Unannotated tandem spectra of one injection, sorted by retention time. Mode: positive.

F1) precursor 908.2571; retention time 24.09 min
70-100% at m/z 149.0449	221.0845	341.0175	355.0702.
30-70% at m/z 225.0432	239.0950	281.0511	299.0616	342.0193	343.0157	356.0702	357.0678	359.0287	360.0283	361.0253.
10-30% at m/z 285.0093	429.0885	431.0877.

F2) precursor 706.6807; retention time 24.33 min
70-100% at m/z 648.5949.
30-70% at m/z 580.3323	630.6208.
10-30% at m/z 579.3750	706.6832.
0-10% at m/z 183.9836	414.3188	453.2841	575.5010	581.3580	649.6774	688.4969	689.5293.

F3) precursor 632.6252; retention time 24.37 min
70-100% at m/z 613.6425	614.6194.
30-70% at m/z 264.2725	265.2534.
10-30% at m/z 266.2419	601.6655	602.6483.
0-10% at m/z 282.2595	283.2597	409.3797.

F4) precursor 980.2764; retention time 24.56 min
70-100% at m/z 149.0449	221.0843	281.0510	299.0616	341.0180	355.0700	359.0284.
30-70% at m/z 225.0430	239.0948	415.0366.
10-30% at m/z 147.0656	167.0551	207.0321	266.9987	285.0097	344.9760	400.9855	429.0882.

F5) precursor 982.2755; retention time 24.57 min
70-100% at m/z 149.0450	221.0843	281.0510	341.0175	355.0706.
30-70% at m/z 225.0433	239.0952	299.0620	342.0178	356.0708	357.0679	359.0289.
10-30% at m/z 222.0846	283.0491	301.0589	343.0168	360.0303	415.0362.

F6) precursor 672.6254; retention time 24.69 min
70-100% at m/z 654.7305.

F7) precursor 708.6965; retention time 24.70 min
70-100% at m/z 409.3271	650.6988	691.6130.
30-70% at m/z 341.2570	437.3922	465.3906	493.4145	603.5728	690.6770.
10-30% at m/z 404.4410	411.4079	435.4689	436.3223	463.4664	491.4091	521.5344	575.7264	673.6682.

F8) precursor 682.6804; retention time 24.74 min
70-100% at m/z 682.6807.
30-70% at m/z 297.2460	664.6617.
10-30% at m/z 311.3357	383.3052	577.5978	624.6805	665.6157.
0-10% at m/z 283.3294	312.2277	409.3394	426.3433	465.3635	590.5302	623.4697	647.6222	654.8158	663.6953.

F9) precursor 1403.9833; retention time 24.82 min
70-100% at m/z 575.5696.
30-70% at m/z 576.4951	1392.1355.
10-30% at m/z 549.4492	552.5690	577.6812	827.5775	833.4921	843.4554	857.5724	859.5404	869.3436	1132.9473	1184.8157	1219.1138	1318.7300	1320.1559	1386.0430.

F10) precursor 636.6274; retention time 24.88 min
70-100% at m/z 618.6346.
0-10% at m/z 581.2413.

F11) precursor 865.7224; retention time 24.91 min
70-100% at m/z 682.6465.
30-70% at m/z 806.6443.
10-30% at m/z 146.9820	184.0731.
0-10% at m/z 205.0574	399.3202	538.2473	555.8101	684.1064	715.3499.

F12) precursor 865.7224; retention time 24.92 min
70-100% at m/z 806.6237.
0-10% at m/z 682.6991	724.6282	807.6465	847.4716.

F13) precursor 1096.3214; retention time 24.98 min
70-100% at m/z 889.5395	1078.9744.
30-70% at m/z 928.7984	980.0309.
10-30% at m/z 764.6476	963.6619	1036.5582	1050.7255.

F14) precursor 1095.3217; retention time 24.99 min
70-100% at m/z 1077.9248.
30-70% at m/z 504.4901	523.3099	777.3008	829.3247	1035.2174	1042.7955	1059.9617	1074.8450.
10-30% at m/z 677.4235	994.5541	1035.9725.

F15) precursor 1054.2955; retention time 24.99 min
70-100% at m/z 149.0450	221.0845	281.0510	355.0702.
30-70% at m/z 225.0432	239.0951	299.0618	341.0180	356.0703	359.0282.
10-30% at m/z 147.0658	222.0850	282.0510	285.0096	300.0624	342.0182	360.0294	415.0368.

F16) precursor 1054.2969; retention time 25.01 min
70-100% at m/z 221.0844	355.0700.
30-70% at m/z 149.0448	225.0431	281.0512	299.0618	341.0177	359.0283.
10-30% at m/z 147.0657	207.0321	239.0948	285.0089	344.9741	400.9839	415.0367	429.0865.
0-10% at m/z 266.9988	326.9664.

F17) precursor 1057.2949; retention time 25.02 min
70-100% at m/z 354.9982	356.0604.
30-70% at m/z 280.9966	357.1006	430.0713	431.1333	503.1502.
10-30% at m/z 267.0096	282.0662	283.0873	341.0657	358.0562	429.0873	432.0981	504.1788	505.1330	506.0670	1040.3230.

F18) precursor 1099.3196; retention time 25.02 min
70-100% at m/z 524.4736	943.2516.
30-70% at m/z 780.7690	832.9940	936.3369	1080.9808.
10-30% at m/z 1053.7842.

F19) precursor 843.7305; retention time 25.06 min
70-100% at m/z 184.0049.
10-30% at m/z 825.6710.

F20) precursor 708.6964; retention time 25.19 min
70-100% at m/z 632.5989	650.6702.
0-10% at m/z 690.6564	691.7331.

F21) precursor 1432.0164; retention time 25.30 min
70-100% at m/z 857.5575.
30-70% at m/z 575.4553	576.4685	578.6526	837.4900	843.5825	853.4398	854.7035	878.4828	885.5253	1346.2783.
10-30% at m/z 577.4335	825.4968	871.7297	1282.6039	1374.2064	1392.1908	1413.9026.

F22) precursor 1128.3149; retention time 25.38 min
70-100% at m/z 149.0449	221.0845	355.0702.
30-70% at m/z 225.0431	281.0510	285.0099	299.0616	341.0180	356.0703	359.0285.
10-30% at m/z 147.0657	222.0848	239.0950	282.0518	342.0185	360.0291	400.9849	415.0366.

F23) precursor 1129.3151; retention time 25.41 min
70-100% at m/z 149.0449	221.0844.
30-70% at m/z 225.0430	239.0947	281.0513	285.0100	299.0624	341.0183	342.0194	355.0697	356.0710	357.0683	359.0280.
10-30% at m/z 222.0852	282.0517	300.0617	360.0290	415.0372.

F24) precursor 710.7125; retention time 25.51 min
70-100% at m/z 311.2944.
30-70% at m/z 325.3097.
0-10% at m/z 121.0442	166.9402	168.8369	223.0171	225.0330	232.9878	273.3048	283.2655	297.2801	341.2067	411.3442	436.9383	497.9501	501.1429	645.7073	656.7721.

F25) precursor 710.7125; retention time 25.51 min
70-100% at m/z 311.2225.
30-70% at m/z 325.2883	652.5902	692.5897.
10-30% at m/z 312.3066	343.2467	411.3619	440.2904	467.3914	493.4410	605.3843	693.6196.
0-10% at m/z 339.3018	342.2134	495.4266	521.4952	613.5774	650.3669.

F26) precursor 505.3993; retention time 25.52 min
70-100% at m/z 487.3793.
30-70% at m/z 488.4847.
10-30% at m/z 281.2205	329.3236	365.3141	403.4166	421.3086	423.3275	445.1621	447.2357	463.0799	497.0578.
0-10% at m/z 277.2152	343.1302	461.3918	469.3742	477.5714	478.5428.

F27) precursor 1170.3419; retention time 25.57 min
70-100% at m/z 1114.8174	1152.8928.
30-70% at m/z 887.8809	915.7774	990.0641	1007.8647	1095.6459	1113.8052	1115.8152	1153.7383.
10-30% at m/z 545.3441	643.2915	837.7381	992.6335	993.7800	1089.9779	1132.3505	1138.3104.

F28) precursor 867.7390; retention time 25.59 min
70-100% at m/z 521.4022	808.6994.
30-70% at m/z 520.4592	522.5148	782.6476	807.5436	850.6728.
10-30% at m/z 519.4566	585.4578	595.6269	611.5349	687.7278	809.6489	820.6224	849.7479.
0-10% at m/z 596.5602	623.5644	624.5290.

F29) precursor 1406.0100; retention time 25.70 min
70-100% at m/z 577.5566	1264.4810	1318.8962	1321.7115	1346.0103.
30-70% at m/z 604.7517	740.5239	843.6641	854.4958	1002.8070	1074.3629	1190.0778	1207.7520	1260.0645	1290.0476	1324.2192	1376.3000	1388.1149.

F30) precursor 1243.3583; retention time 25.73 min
70-100% at m/z 727.5848	1157.8551	1225.8608.
30-70% at m/z 695.7727	771.8107	856.6011	863.9844	895.9747	913.5450	923.1606	959.5206	1025.9670	1090.8898	1161.9926	1183.8107	1225.2510	1227.3075	1237.3777.

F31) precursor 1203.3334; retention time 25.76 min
70-100% at m/z 429.0168.
30-70% at m/z 280.9872	341.0778	355.0080	357.0567	430.0075	430.9783	503.0631.
10-30% at m/z 265.0959	267.0000	282.0186	324.9208	342.0213	356.0141	415.1027	504.0161	504.9908	1187.2383.

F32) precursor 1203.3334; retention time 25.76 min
70-100% at m/z 355.0600	429.1075.
30-70% at m/z 281.0537	341.0251	356.0902	430.1837	503.1597	504.1790.
10-30% at m/z 282.1283	325.0399	342.0925	369.0177	415.0507	416.0527	1186.3412.
0-10% at m/z 265.0810	267.0728	327.0947.

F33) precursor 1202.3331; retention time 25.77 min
70-100% at m/z 429.0884.
30-70% at m/z 281.0243	341.0917	355.0873	503.0778.
10-30% at m/z 325.0044	1185.2327.
0-10% at m/z 265.0266	266.9479	285.0779	295.1673	299.0486	326.9664	359.0208	415.0610	577.0888	1169.0895.

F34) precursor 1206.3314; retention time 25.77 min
70-100% at m/z 429.1797	430.0842	431.0916.
30-70% at m/z 281.1116	282.0594	283.0520	341.0371	342.0142	355.0035	356.1731	357.1330	432.0681	503.0652	504.1550	505.0469	1189.3524.
10-30% at m/z 506.0658	1188.2473.

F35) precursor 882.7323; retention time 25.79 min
70-100% at m/z 197.0217.
30-70% at m/z 681.6109	865.6981.
0-10% at m/z 217.1350	237.1197	409.3636	463.3632	477.5134	545.5668	613.6244	647.4383.

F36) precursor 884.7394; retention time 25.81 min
70-100% at m/z 197.0695.
30-70% at m/z 198.0605	683.6810	867.7441.
10-30% at m/z 199.1528	682.6861.
0-10% at m/z 237.1886	464.4848	575.6143	600.5635	601.5173	602.5655	603.4853	615.5633	629.6208	743.7657	797.7054	866.8499.

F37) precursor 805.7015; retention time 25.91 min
70-100% at m/z 787.5854.
10-30% at m/z 184.0735.
0-10% at m/z 283.9378	403.7797	406.0114	788.5537	792.9815.

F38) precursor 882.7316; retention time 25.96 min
70-100% at m/z 197.0574.
30-70% at m/z 681.6722	865.7584.
10-30% at m/z 555.4933	629.5457	643.4787	797.8290.
0-10% at m/z 231.1665	237.1456	579.4289	599.6014	601.5083	613.6598	657.6324	795.6039	822.8016	824.5531	864.7825.

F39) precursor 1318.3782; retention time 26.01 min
70-100% at m/z 998.7372	1233.6957.
30-70% at m/z 1159.7061	1291.6101.

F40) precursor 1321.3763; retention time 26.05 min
70-100% at m/z 758.1661	809.8702	1039.1116	1044.6316	1128.7217	1142.0598.
30-70% at m/z 871.7305	873.5580	1151.0698	1196.2201	1239.8750.
10-30% at m/z 689.4854	1303.0774.

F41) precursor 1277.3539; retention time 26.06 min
70-100% at m/z 355.0685	429.1183.
30-70% at m/z 281.0587	340.9733	356.1287	357.0718	430.1124	431.1309	503.0172	504.1461.
10-30% at m/z 267.0142	282.0290	324.9722	327.0904	342.0134	415.1004	505.2057.
0-10% at m/z 343.0734.

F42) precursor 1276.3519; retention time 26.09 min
70-100% at m/z 354.9666	429.0819.
30-70% at m/z 280.9683	340.9642	503.0666.
10-30% at m/z 324.9655	414.9772	1259.0193.
0-10% at m/z 264.8531	267.0001	299.0059	326.9467	358.8575	369.0685	428.4030	577.0179	1241.1919.

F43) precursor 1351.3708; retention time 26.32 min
70-100% at m/z 429.1099.
30-70% at m/z 341.0260	355.1218	430.1754	431.1261	503.1780.
10-30% at m/z 281.1823	325.0152	327.0433	342.1426	356.0776	357.0565	504.2944	505.1974.
0-10% at m/z 282.1317	342.9901	1318.8920	1335.0480.

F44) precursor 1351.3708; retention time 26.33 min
70-100% at m/z 429.1053.
30-70% at m/z 355.0800	430.1346.
10-30% at m/z 281.1536	325.0392	341.1033	342.0334	356.1689	359.0908	503.1881	504.1659.
0-10% at m/z 282.1243	326.1131	369.2189	415.1159	416.1310	1096.0583	1334.0806.

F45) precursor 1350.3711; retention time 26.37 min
70-100% at m/z 355.0030	429.0484.
30-70% at m/z 341.0533	503.0530.
10-30% at m/z 281.0713.
0-10% at m/z 295.1669	325.0135	326.9338	369.1416	415.1477	576.9484.

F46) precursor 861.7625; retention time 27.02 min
70-100% at m/z 844.6000.
30-70% at m/z 564.5044	589.5148.
10-30% at m/z 523.4028	536.5624	537.5016	538.5341	551.5230	561.3459	562.4650	563.5294	565.3647	566.5754	576.4984	577.5159	590.5565	591.6140	592.5469.

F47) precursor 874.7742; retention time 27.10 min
70-100% at m/z 857.6675.
30-70% at m/z 574.4966	575.5109	576.5014	577.4781	602.5540	603.5207.
10-30% at m/z 573.5049	601.5339	839.7306.
0-10% at m/z 548.4731	549.4675	605.5676.

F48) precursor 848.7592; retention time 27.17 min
70-100% at m/z 576.5468	577.5198.
30-70% at m/z 548.5317	549.5116	550.5186	551.5126	575.5439	831.7667.
10-30% at m/z 547.5211	574.5292	603.5476	813.7314.
0-10% at m/z 573.5344	578.5164	579.5367	602.5488	604.5934	605.6451.

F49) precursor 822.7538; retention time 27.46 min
70-100% at m/z 549.4642.
30-70% at m/z 523.4430	551.4414	577.4966.
10-30% at m/z 805.6601.

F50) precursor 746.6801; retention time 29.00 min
70-100% at m/z 184.0733.
0-10% at m/z 107.8705	122.1035	144.9641	167.9295	408.1678	655.5659	686.3948.

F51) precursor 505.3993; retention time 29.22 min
70-100% at m/z 447.2930	487.4087.
30-70% at m/z 423.1413	445.2687	463.1542.
10-30% at m/z 325.2954	355.2047	357.1578	363.2979	417.0508	419.3857	435.5117	437.2120	461.3973	488.3541	496.9591.
0-10% at m/z 421.3385	469.4497.

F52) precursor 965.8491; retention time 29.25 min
70-100% at m/z 683.5739	709.5958.
30-70% at m/z 571.4213	599.4522	711.5781.
10-30% at m/z 597.4610	625.4891	681.6395	684.6309	710.5773.
0-10% at m/z 573.4995	600.4807	627.4675	655.5557	661.6448	687.5929	712.5826	737.6005.

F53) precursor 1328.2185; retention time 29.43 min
70-100% at m/z 675.6327.
0-10% at m/z 979.9390	1298.1913.

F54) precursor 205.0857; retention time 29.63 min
70-100% at m/z 145.9825	159.9982	205.0894.
30-70% at m/z 108.8589	114.1176	162.1282	187.1815.
10-30% at m/z 133.8886.

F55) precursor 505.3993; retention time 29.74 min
70-100% at m/z 423.0876	447.2198	463.0128	487.4770	488.2201.
30-70% at m/z 267.1338	329.3375	409.6844	445.0671	446.4046	461.3352	464.2896	497.1740.
10-30% at m/z 406.1310	433.7530	448.1090	459.6760	470.2886.

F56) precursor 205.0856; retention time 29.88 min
70-100% at m/z 159.9986	205.0895.
30-70% at m/z 120.0809	145.9825	162.1266	186.8536.
10-30% at m/z 91.0509	201.7846.

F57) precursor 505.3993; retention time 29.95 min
70-100% at m/z 447.1644	487.4238.
30-70% at m/z 355.1042	423.2555	437.0692	497.1902.
10-30% at m/z 253.2431	329.2455	369.1971	394.2337	421.2276	424.1362	437.9625	445.2231	448.4462	459.1618	463.0714	488.3467.

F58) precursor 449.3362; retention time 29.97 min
70-100% at m/z 141.0922	142.0540	367.0019.
30-70% at m/z 289.1368	290.1756	291.1361	380.9217	431.4145	449.3429.
10-30% at m/z 85.0458	99.1383	143.0666	308.3125	309.2920	364.9995	389.3329	391.0701	432.2482.

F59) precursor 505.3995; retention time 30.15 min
70-100% at m/z 437.1618	447.1383.
30-70% at m/z 422.7927	445.3922	463.2172	487.4238	488.3217.
10-30% at m/z 192.9035	329.2761	340.9332	357.2177	367.2794	368.9800	420.1392	469.4390	477.3056	478.3704	496.9165.

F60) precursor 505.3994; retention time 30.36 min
70-100% at m/z 447.1542.
30-70% at m/z 487.4528	488.4091.
10-30% at m/z 391.3998	419.8250	420.9951	423.1598	437.2781	445.2249	448.0762.
0-10% at m/z 223.0756	226.9699	267.2148	320.8391	339.3487	355.0703	424.1279	438.3170.

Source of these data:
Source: Homo sapiens
Mass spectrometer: LTQ Orbitrap Velos
Study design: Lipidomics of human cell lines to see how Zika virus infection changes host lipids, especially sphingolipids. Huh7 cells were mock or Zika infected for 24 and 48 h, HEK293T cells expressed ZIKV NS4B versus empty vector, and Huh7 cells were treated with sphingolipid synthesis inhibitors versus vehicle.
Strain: Huh7 cell line
Treatment: Zika virus infection
Time: 48 h post infection
Material: cultured cells (lipid extract)
Method: positive ion mode lipidomics, LC-MS/MS
Project: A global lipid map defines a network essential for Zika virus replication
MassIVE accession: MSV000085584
